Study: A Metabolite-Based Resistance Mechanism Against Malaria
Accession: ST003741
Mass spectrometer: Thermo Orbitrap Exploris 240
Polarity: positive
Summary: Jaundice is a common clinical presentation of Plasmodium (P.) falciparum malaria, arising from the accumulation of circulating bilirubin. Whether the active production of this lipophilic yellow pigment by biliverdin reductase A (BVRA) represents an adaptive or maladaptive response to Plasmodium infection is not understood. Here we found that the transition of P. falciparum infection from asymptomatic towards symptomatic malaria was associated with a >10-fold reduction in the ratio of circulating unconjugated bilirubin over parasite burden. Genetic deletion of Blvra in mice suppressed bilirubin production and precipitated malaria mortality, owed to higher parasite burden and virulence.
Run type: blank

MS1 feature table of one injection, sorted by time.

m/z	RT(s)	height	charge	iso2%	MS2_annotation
307.8920	513	2.3e5	-	-
72.0806	513	2.1e5	-	-
306.8941	513	1.4e5	-	-
375.8791	513	1.1e5	-	-
74.0962	514	4.1e6	-	-
74.0962	520	4.2e6	-	-
111.0914	520	9.3e5	-	-	C6H11N2+
74.0962	525	4.5e6	-	-
74.0963	531	4.6e6	-	-
185.9830	532	1.6e6	-	-
111.0914	532	9.1e5	1	-	C6H11N2+
129.1020	535	1.8e5	-	-	C6H13N2O+
74.0962	536	4.6e6	-	-
74.0963	539	4.6e6	-	-
111.0914	539	9.1e5	-	-	C6H11N2+
186.9805	540	3.5e5	-	-
74.0962	542	4.7e6	-	-
115.1227	542	3.3e5	-	-	C6H15N2+
74.0962	543	4.6e6	-	-
94.0618	544	1.2e5	-	-
74.0962	545	4.9e6	-	-
139.1227	545	2.6e5	-	-	C8H15N2+
74.0963	546	4.7e6	-	-
186.9806	546	3.7e5	-	-
111.0914	548	9.0e5	-	-
118.0860	552	3.7e5	-	-
74.0971	553	9.9e4	-	-
124.0787	554	2.1e5	-	-
76.0391	554	1.9e5	-	-
115.1227	555	3.3e5	-	-	C6H15N2+
74.0963	556	5.2e6	-	-
111.0914	556	8.8e5	-	-	C6H11N2+
118.0860	558	3.7e5	-	-
184.1804	558	1.4e5	-	-	C10H22N3+
74.0962	561	5.2e6	1	-
111.0914	561	8.9e5	-	-	C6H11N2+
113.1071	562	3.1e5	-	-
167.1539	562	8.9e4	-	-
74.0962	566	5.3e6	-	-
111.0914	567	8.9e5	-	-	C6H11N2+
182.1648	567	1.0e5	-	-	C10H20N3+
74.0963	567	5.1e6	-	-
74.0962	570	5.1e6	-	-
74.0962	571	5.3e6	-	-
88.0754	572	2.3e5	-	-	C4H10NO+
111.0914	578	8.9e5	-	-	C6H11N2+
74.0962	579	5.4e6	-	-
185.9830	579	1.6e6	-	-
118.0860	579	3.5e5	-	-
74.0963	582	5.3e6	-	-
76.0391	582	2.0e5	-	-
239.1056	583	5.3e6	1	4
261.0874	583	3.1e5	1	-
283.1429	583	2.5e5	1	-
284.1633	583	1.6e5	1	-
74.0962	587	5.3e6	-	-
185.9830	588	1.6e6	-	-
111.0914	588	8.4e5	-	-	C6H11N2+
72.0806	588	2.0e5	-	-
114.0911	588	8.7e4	-	-	C6H12NO+
74.0963	592	5.3e6	-	-
74.0963	594	5.1e6	-	-
129.1020	594	2.0e5	-	-	C6H13N2O+
88.0754	597	2.2e5	-	-	C4H10NO+
74.0970	598	1.5e5	-	-
186.9806	599	3.6e5	-	-
74.0963	600	5.3e6	-	-
194.1171	600	4.0e5	-	-
74.0962	603	5.4e6	-	-
74.0963	610	5.4e6	-	-
111.0914	610	7.7e5	-	-	C6H11N2+
76.0391	610	2.0e5	-	-
167.0124	611	4.2e5	-	-
74.0963	615	5.2e6	-	-
258.1096	615	1.2e5	-	-
110.0567	617	8.7e4	-	-
74.0962	622	5.6e6	-	-
111.0914	623	7.7e5	-	-	C6H11N2+
118.0860	623	3.4e5	-	-
186.9805	628	3.5e5	-	-
113.1071	629	2.9e5	-	-
72.0806	629	1.9e5	-	-
74.0963	630	5.5e6	1	-
185.9830	631	1.5e6	-	-
74.0962	633	5.4e6	-	-
111.0914	633	7.5e5	-	-	C6H11N2+
194.1171	638	3.9e5	-	-
74.0963	639	5.3e6	-	-
74.0962	640	5.6e6	-	-
111.0914	640	7.8e5	-	-	C6H11N2+
171.1488	640	2.6e5	-	-	C9H18N2O [M+H]+
74.0962	650	5.1e6	-	-
76.0391	651	2.2e5	-	-
74.0962	652	5.3e6	-	-
74.0963	660	5.2e6	1	-
153.0769	660	5.3e5	-	-
118.0860	660	3.5e5	-	-
194.1171	661	3.8e5	-	-
74.0963	663	5.1e6	1	-
111.0914	664	7.2e5	-	-	C6H11N2+
171.1488	664	2.6e5	-	-	C9H18N2O [M+H]+
74.0962	665	5.4e6	-	-
194.1171	666	3.8e5	-	-
186.9806	666	3.3e5	-	-
194.1171	674	3.9e5	-	-
74.0962	677	5.0e6	-	-
194.1171	677	3.8e5	-	-
74.0963	679	4.9e6	-	-
185.9830	680	1.5e6	-	-
186.9806	680	3.3e5	-	-
74.0962	683	5.2e6	-	-
76.0391	684	2.1e5	-	-
194.1171	686	3.6e5	-	-
74.0963	690	4.8e6	-	-
76.0391	690	2.2e5	-	-
74.0963	694	5.0e6	-	-
194.1171	696	3.7e5	-	-
167.0124	698	4.1e5	-	-
118.0860	698	3.4e5	-	-
118.0860	702	3.3e5	-	-
74.0963	703	4.9e6	-	-
111.0914	703	5.4e5	-	-	C6H11N2+
74.0963	706	5.1e6	1	-
111.0914	707	5.9e5	-	-	C6H11N2+
74.0963	708	4.9e6	1	-
74.0963	711	5.0e6	-	-
76.0391	717	2.2e5	-	-
74.0963	719	4.7e6	-	-
194.1172	722	3.7e5	-	-
74.0963	725	4.9e6	-	-
162.0966	727	8.8e5	-	-
74.0963	733	4.8e6	-	-
194.1171	737	3.5e5	-	-
118.0860	739	3.5e5	-	-
74.0963	743	4.7e6	-	-
74.0963	752	4.5e6	-	-
74.0963	755	4.6e6	-	-
74.0963	757	4.7e6	-	-
76.0391	758	2.5e5	-	-
74.0963	760	4.7e6	-	-
167.0125	760	4.6e5	1	-
194.1172	760	3.7e5	-	-
185.9830	762	1.5e6	-	-
194.1172	764	3.6e5	-	-
171.1489	764	2.7e5	-	-	C9H18N2O [M+H]+
111.0914	766	5.1e5	-	-	C6H11N2+
74.0963	771	4.7e6	1	-
185.9831	772	1.5e6	-	-
74.0963	776	4.7e6	-	-
167.0125	776	4.6e5	-	-
111.0914	777	5.0e5	-	-	C6H11N2+
118.0860	778	3.6e5	-	-
194.1172	779	3.7e5	-	-
74.0963	780	4.5e6	-	-
181.1387	781	1.6e6	-	-
74.0955	782	1.3e5	-	-
76.0391	783	2.2e5	-	-
181.1388	784	4.2e6	-	-
118.0860	784	3.7e5	-	-
180.1354	784	2.2e5	-	-
203.1207	784	1.3e5	-	-
175.1187	784	1.2e5	-	-
194.1172	788	3.6e5	-	-
74.0963	790	4.5e6	-	-
125.9860	790	2.7e5	-	-
130.1588	796	3.9e5	-	-	C8H20N+
194.1172	796	3.8e5	-	-
74.0963	797	4.6e6	1	-
111.0914	797	4.8e5	-	-	C6H11N2+
74.0963	801	4.2e6	1	-
118.0860	802	3.6e5	-	-
225.1264	802	2.3e5	-	-	C8H21N2O3S+
153.1327	803	1.0e6	-	-
103.1227	803	9.5e4	-	-	C5H15N2+
136.1061	803	8.7e4	-	-
74.0963	805	4.4e6	-	-
74.0963	810	4.7e6	-	-
194.1172	811	3.8e5	-	-
249.0449	812	8.4e5	-	-
118.0860	818	3.4e5	-	-
74.0963	825	4.3e6	-	-
194.1172	831	3.6e5	-	-
74.0963	834	4.4e6	-	-
194.1172	834	3.9e5	-	-
118.0860	840	3.6e5	-	-
74.0963	847	4.4e6	-	-
194.1172	848	3.8e5	-	-
74.0963	853	4.3e6	-	-
74.0963	857	4.3e6	-	-
74.0963	859	4.4e6	-	-
74.0963	863	4.2e6	-	-
194.1172	871	3.6e5	-	-
74.0963	872	4.4e6	-	-
118.0860	872	3.6e5	-	-
194.1173	875	3.6e5	-	-
74.0963	878	4.4e6	-	-
74.0963	883	4.3e6	-	-
194.1172	883	3.7e5	-	-
74.0963	889	4.3e6	-	-
74.0963	889	4.1e6	-	-
74.0963	903	4.3e6	-	-
194.1171	903	3.8e5	-	-
185.9831	904	2.0e6	-	-
194.1171	909	3.7e5	-	-
74.0963	910	4.4e6	-	-
74.0962	915	4.2e6	-	-
185.9830	916	2.2e6	-	-
194.1171	916	3.7e5	-	-
74.0963	918	4.3e6	-	-
74.0962	923	4.3e6	-	-
185.9830	924	2.2e6	-	-
194.1171	924	3.8e5	-	-
334.9113	924	8.9e4	-	-
74.0963	925	4.4e6	-	-
186.9863	928	1.4e5	-	-
194.1171	929	3.5e5	-	-
74.0954	929	9.1e4	-	-
162.9671	934	1.4e5	-	-
185.9830	936	2.2e6	-	-
167.0125	936	4.1e5	-	-
74.0599	938	1.1e5	-	-
74.0962	941	4.2e6	-	-
194.1171	942	3.6e5	-	-
74.0963	947	4.2e6	-	-
130.1588	952	4.2e5	-	-	C8H20N+
74.0963	953	4.5e6	-	-
118.0860	954	3.6e5	-	-
132.1017	954	2.5e5	-	-	C6H14NO2+
186.9806	955	4.1e5	-	-
144.9565	957	3.1e5	-	-
194.1171	959	3.7e5	-	-
184.9852	960	9.6e5	-	-
74.0963	962	4.4e6	-	-
194.1171	962	3.6e5	-	-
841.3329	963	1.0e5	-	-
74.0962	964	4.4e6	-	-
194.1172	976	3.6e5	-	-
841.2218	977	9.8e4	-	-
74.0963	980	4.2e6	-	-
841.3336	983	9.7e4	-	-
74.0963	984	4.4e6	-	-
74.0963	990	4.2e6	-	-
841.2778	990	9.3e4	-	-
194.1171	997	3.7e5	-	-
74.0963	1001	4.3e6	-	-
194.1172	1004	3.6e5	-	-
74.0963	1007	4.5e6	-	-
151.0349	1007	4.7e5	1	15
74.0963	1015	4.3e6	-	-
74.0962	1019	4.4e6	-	-
841.2220	1019	9.2e4	-	-
194.1171	1020	3.7e5	-	-
74.0971	1026	1.1e5	-	-
171.1489	1028	2.8e5	-	-	C9H18N2O [M+H]+
74.0962	1032	4.6e6	-	-
194.1172	1033	3.8e5	-	-
74.0963	1038	4.6e6	-	-
74.0963	1040	4.9e6	-	-
74.0963	1045	6.6e6	-	-
113.1071	1046	3.0e5	-	-	C6H13N2+
111.0914	1046	5.2e5	-	-	C6H11N2+
74.0963	1048	6.9e6	-	-
130.1588	1049	3.6e5	-	-
74.0963	1050	7.5e6	-	-
74.0963	1054	8.2e6	-	-
115.1227	1054	3.0e5	-	-	C6H15N2+
74.0963	1056	8.1e6	1	-
74.0963	1061	8.4e6	1	-
194.1172	1067	2.4e5	-	-
74.0963	1067	6.1e6	-	-
194.1172	1071	2.3e5	-	-
74.0963	1075	5.6e6	-	-
194.1171	1079	2.2e5	-	-
74.0963	1083	4.7e6	-	-
74.0962	1086	4.9e6	-	-
74.0963	1099	4.6e6	-	-
74.0962	1103	4.9e6	-	-
74.0963	1106	5.2e6	-	-
76.0391	1107	3.5e5	-	-
74.0963	1110	4.8e6	-	-
194.1172	1110	1.5e5	-	-
74.0963	1113	4.8e6	-	-
74.0963	1115	5.1e6	-	-
194.1172	1120	1.5e5	-	-
74.0963	1124	4.8e6	-	-
76.0391	1125	3.7e5	1	-
194.1171	1126	1.4e5	-	-
60.0442	1127	2.7e5	-	-
74.0963	1128	4.7e6	1	-
74.0963	1132	4.5e6	-	-
194.1172	1141	1.4e5	-	-
74.0963	1143	3.8e6	-	-
194.1172	1148	1.6e5	-	-
60.0442	1153	3.7e5	-	-
76.0391	1160	4.1e5	-	-
194.1172	1160	1.6e5	-	-
74.0963	1168	3.0e6	-	-
74.0962	1170	4.3e6	-	-
74.0963	1172	4.0e6	-	-
74.0963	1174	4.0e6	-	-
194.1172	1175	1.6e5	-	-
60.0442	1176	4.4e5	-	-
74.0963	1178	3.8e6	-	-
60.0443	1181	4.5e5	-	-
76.0391	1182	3.7e5	-	-
74.0963	1184	3.6e6	-	-
194.1171	1188	1.6e5	-	-
194.1172	1193	1.6e5	-	-
